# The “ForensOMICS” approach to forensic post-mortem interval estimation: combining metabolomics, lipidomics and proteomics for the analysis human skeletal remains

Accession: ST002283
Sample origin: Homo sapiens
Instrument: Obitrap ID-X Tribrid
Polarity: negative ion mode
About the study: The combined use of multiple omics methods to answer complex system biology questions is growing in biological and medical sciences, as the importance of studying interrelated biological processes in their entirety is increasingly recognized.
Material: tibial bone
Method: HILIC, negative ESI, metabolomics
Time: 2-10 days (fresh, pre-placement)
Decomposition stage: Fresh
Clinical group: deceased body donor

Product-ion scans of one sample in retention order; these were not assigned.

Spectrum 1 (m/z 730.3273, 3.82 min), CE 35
# m/z	RA
100.934	539
115.920	242
158.975	386
216.798	177
321.382	174
462.288	677
552.339	781
594.386	500
684.435	999

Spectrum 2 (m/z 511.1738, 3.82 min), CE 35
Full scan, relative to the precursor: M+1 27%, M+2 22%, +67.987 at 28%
# m/z	RA
102.956	296
238.930	231
254.879	126
260.879	164
306.916	160
315.061	257
333.072	999
385.762	144
387.216	127
465.168	740

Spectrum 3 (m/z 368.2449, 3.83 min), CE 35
# m/z	RA
105.923	77
105.928	82
128.930	75
156.091	78
167.975	77
183.050	120
199.044	230
224.076	492
235.233	76
251.998	93
268.066	126
296.097	421
324.092	999

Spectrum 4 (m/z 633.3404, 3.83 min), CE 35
# m/z	RA
107.090	795
181.063	999
254.090	791
388.714	823
612.784	801

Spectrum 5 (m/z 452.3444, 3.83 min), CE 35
# m/z	RA
70.088	387
101.042	331
234.913	406
255.245	389
285.841	356
328.969	447
408.356	999

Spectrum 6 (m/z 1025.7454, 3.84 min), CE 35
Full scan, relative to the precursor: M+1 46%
# m/z	RA
105.893	441
146.065	438
218.206	449
281.247	999
286.087	492
314.331	505
399.319	518
401.056	517
641.608	495
668.755	622
763.519	550
853.815	594
1015.833	495

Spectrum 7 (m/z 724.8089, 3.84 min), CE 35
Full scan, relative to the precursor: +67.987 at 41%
# m/z	RA
85.896	564
95.913	570
109.977	539
112.986	790
135.021	500
248.900	999
273.962	563
316.887	842
316.946	687
384.875	609
452.865	679
454.886	560
530.668	558
683.808	613

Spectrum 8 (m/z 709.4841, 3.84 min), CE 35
# m/z	RA
100.123	702
147.996	698
175.040	830
214.075	792
265.814	999
409.800	851

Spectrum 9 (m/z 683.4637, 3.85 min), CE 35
# m/z	RA
100.933	248
106.108	194
149.114	165
216.767	170
224.884	173
415.322	193
505.318	999
637.416	519

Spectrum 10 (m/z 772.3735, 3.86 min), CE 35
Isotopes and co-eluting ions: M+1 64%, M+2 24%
# m/z	RA
94.951	97
100.933	678
108.143	153
110.098	130
115.920	401
135.056	138
158.974	775
166.950	229
252.934	180
270.832	208
280.830	200
462.283	519
484.426	209
594.381	999
726.478	421

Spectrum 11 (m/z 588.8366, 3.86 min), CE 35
# m/z	RA
164.387	77
173.404	999
181.224	65
248.959	334
316.946	329
378.422	73
384.873	368
384.933	142
406.864	101
452.860	396
452.921	222
470.031	83
474.852	166
510.359	75
520.848	305
520.910	97
542.838	174
588.836	198

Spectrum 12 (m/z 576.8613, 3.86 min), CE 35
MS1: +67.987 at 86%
# m/z	RA
85.047	214
87.006	238
102.965	244
125.989	230
174.955	926
177.800	222
304.913	999
351.960	220
359.734	226
377.269	250
401.956	217
462.329	260
549.354	268

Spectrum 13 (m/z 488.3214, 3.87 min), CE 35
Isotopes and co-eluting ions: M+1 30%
# m/z	RA
111.004	928
146.062	999
168.797	893
212.828	916
352.884	846
369.340	867
388.273	918
425.673	836
448.362	964

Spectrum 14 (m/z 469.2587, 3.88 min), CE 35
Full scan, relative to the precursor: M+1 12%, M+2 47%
# m/z	RA
84.088	458
112.985	554
146.150	490
149.835	452
170.089	395
333.072	999
407.091	466
423.121	933
432.889	501

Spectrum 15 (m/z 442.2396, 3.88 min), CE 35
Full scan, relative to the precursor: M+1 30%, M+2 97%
# m/z	RA
74.933	999
86.001	740
105.869	842
210.114	792
249.819	856
336.372	946
379.126	854
406.040	837

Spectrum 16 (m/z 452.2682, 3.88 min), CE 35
# m/z	RA
80.912	782
98.872	947
231.826	950
254.119	914
392.795	999
396.833	870
408.356	965

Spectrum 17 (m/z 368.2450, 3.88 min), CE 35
# m/z	RA
110.894	100
116.907	107
120.907	96
156.998	206
183.050	237
186.796	110
199.045	316
224.076	645
268.066	184
296.097	649
324.092	999

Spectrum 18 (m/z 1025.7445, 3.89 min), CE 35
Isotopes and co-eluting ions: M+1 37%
# m/z	RA
105.897	260
131.096	292
138.051	406
247.071	342
281.247	999
310.847	411
317.753	508
329.232	830
408.932	414
435.494	449
478.724	451
523.334	431
546.411	520
614.820	514
616.145	440
637.781	536
767.738	487

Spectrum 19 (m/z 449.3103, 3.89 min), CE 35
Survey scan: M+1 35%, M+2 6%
# m/z	RA
83.050	953
97.872	971
103.946	839
220.788	857
285.132	999
344.131	859
439.173	941

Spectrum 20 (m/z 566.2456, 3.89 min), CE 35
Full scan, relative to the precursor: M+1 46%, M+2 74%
# m/z	RA
100.933	859
115.920	676
158.975	999
239.277	65
336.061	86
518.663	69

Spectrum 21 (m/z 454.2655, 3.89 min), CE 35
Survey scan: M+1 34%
# m/z	RA
72.964	685
77.902	949
89.926	843
184.846	850
206.176	913
297.168	999

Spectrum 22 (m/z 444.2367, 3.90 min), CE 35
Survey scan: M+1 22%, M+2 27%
# m/z	RA
145.875	812
156.859	782
344.400	999
421.079	780

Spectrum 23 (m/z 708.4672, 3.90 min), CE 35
# m/z	RA
108.060	957
163.795	999
192.070	952
251.127	949
420.517	981
500.027	986

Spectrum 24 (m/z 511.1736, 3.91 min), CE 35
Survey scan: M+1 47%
# m/z	RA
102.956	318
201.013	133
203.203	142
238.869	143
315.061	167
333.072	999
376.882	124
389.811	143
465.168	652

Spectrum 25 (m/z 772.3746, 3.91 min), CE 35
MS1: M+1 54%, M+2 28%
# m/z	RA
99.013	143
100.933	673
115.920	397
124.070	206
125.943	200
135.921	180
142.159	194
147.032	221
158.975	999
236.265	242
252.101	267
276.029	289
290.149	283
294.730	240
462.284	486
506.157	288
594.382	752
652.148	374
726.477	611
728.401	315

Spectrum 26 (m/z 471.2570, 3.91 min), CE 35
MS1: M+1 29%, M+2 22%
# m/z	RA
106.931	935
140.889	904
167.828	975
234.006	928
241.855	918
269.802	965
279.704	886
293.207	999
324.986	953

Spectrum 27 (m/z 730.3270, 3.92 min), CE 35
# m/z	RA
100.934	514
115.921	256
136.976	215
153.140	259
155.141	254
158.976	368
182.899	242
462.199	234
462.288	518
483.364	269
552.338	999
576.181	262
594.387	847
684.435	955

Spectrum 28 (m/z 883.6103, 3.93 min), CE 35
# m/z	RA
155.924	755
194.025	767
427.217	789
465.889	930
600.497	999
761.464	890

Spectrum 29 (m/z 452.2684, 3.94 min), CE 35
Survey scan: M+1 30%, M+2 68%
# m/z	RA
149.108	925
223.808	999
233.052	864
234.052	820
333.024	858

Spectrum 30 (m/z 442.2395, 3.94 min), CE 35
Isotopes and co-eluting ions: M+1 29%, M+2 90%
# m/z	RA
77.980	551
94.973	617
105.899	690
117.852	599
187.796	730
225.788	721
264.144	666
316.029	999

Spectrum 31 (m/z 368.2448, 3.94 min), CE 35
# m/z	RA
86.993	120
156.997	139
199.044	235
224.076	525
266.013	145
268.066	199
296.097	596
324.092	999

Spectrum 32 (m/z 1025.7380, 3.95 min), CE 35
# m/z	RA
105.862	877
105.870	685
120.865	741
142.882	663
154.825	800
165.819	948
210.133	874
501.947	999

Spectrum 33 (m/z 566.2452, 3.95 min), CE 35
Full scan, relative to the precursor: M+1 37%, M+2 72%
# m/z	RA
73.903	84
81.988	77
100.933	999
115.920	576
121.876	108
131.929	97
158.975	887
231.228	82
258.130	90
261.916	98
294.951	83
341.203	95
354.063	115
394.279	94

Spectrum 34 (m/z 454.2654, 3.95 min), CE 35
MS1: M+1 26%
# m/z	RA
143.187	902
187.034	749
239.150	796
317.891	999
411.694	930

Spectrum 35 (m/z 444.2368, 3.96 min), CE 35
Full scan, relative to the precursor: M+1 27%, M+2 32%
# m/z	RA
105.892	824
157.169	999
304.763	961
422.679	956

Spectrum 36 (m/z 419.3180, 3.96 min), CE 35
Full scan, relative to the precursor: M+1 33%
# m/z	RA
89.024	999
140.003	178
148.956	366
150.938	196
290.716	288

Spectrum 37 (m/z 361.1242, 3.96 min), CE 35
# m/z	RA
61.988	999
63.404	69
72.525	75
92.493	71
123.539	86
123.544	86
133.808	68
149.126	69
169.444	71
173.406	924
180.262	68
298.762	67

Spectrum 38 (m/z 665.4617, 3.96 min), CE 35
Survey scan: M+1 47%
# m/z	RA
105.928	799
114.117	823
258.125	999
429.831	868
445.729	832
454.682	846
454.902	821

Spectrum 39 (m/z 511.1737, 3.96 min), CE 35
# m/z	RA
83.993	166
91.026	141
93.892	139
102.956	380
104.875	154
106.955	141
112.985	184
212.179	145
225.998	188
238.931	207
253.063	164
260.882	181
306.917	189
315.061	306
333.072	999
418.042	162
465.168	699
506.072	132

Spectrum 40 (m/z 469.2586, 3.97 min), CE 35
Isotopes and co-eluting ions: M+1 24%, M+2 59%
# m/z	RA
78.966	386
79.990	332
102.982	285
108.131	344
110.939	321
112.985	469
199.832	345
282.172	407
315.062	383
322.994	312
333.072	999
369.740	350
423.123	804
434.691	327
455.006	340

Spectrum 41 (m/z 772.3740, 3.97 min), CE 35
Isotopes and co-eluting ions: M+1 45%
# m/z	RA
90.915	209
96.882	170
100.933	828
115.920	601
138.043	278
158.975	727
167.002	272
176.030	267
197.162	292
210.198	339
228.740	290
324.929	322
454.380	419
594.380	999
726.477	723

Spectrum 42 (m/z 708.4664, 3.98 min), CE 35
# m/z	RA
83.797	89
112.520	88
123.577	109
173.403	999
173.412	373
216.464	105
252.779	109
303.659	98
312.882	100
552.328	111

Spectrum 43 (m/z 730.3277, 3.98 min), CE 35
# m/z	RA
100.934	591
105.930	267
110.061	234
150.932	232
158.976	590
251.878	278
288.019	201
301.945	217
348.900	224
462.288	914
523.489	215
552.338	820
571.161	275
594.385	581
611.208	223
684.436	999
704.043	211
723.055	219

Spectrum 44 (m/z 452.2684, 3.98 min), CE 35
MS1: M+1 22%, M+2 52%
# m/z	RA
189.049	873
260.775	813
324.264	879
371.239	999

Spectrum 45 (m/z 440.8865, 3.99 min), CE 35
# m/z	RA
92.011	205
145.952	210
146.961	372
153.181	225
174.955	999
236.812	203
304.913	681

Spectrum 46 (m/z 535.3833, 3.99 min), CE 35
# m/z	RA
89.024	999
106.865	344
116.057	321
207.243	323
407.846	364
446.052	438

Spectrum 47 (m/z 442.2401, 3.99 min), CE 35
# m/z	RA
82.863	151
97.215	132
99.140	131
173.406	999
181.665	134
210.829	154
227.581	148

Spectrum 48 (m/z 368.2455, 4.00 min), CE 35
# m/z	RA
105.905	94
113.076	103
114.043	82
124.911	91
156.998	162
183.050	130
199.044	189
207.990	106
223.985	104
224.076	433
240.033	98
296.097	440
303.170	107
324.092	999

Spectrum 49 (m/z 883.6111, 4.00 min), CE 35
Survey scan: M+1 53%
# m/z	RA
105.915	460
107.982	463
160.025	715
167.816	566
394.044	728
399.480	760
450.224	782
594.081	855
809.791	999

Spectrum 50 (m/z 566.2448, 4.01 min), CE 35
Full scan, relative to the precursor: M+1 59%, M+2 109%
# m/z	RA
100.933	525
151.849	359
158.975	999
175.176	379
210.180	375
255.939	412
259.714	353
349.977	392
514.033	405
514.828	380

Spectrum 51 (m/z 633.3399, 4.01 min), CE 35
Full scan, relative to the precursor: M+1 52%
# m/z	RA
105.894	863
320.942	999
409.983	815
443.799	926
470.702	899
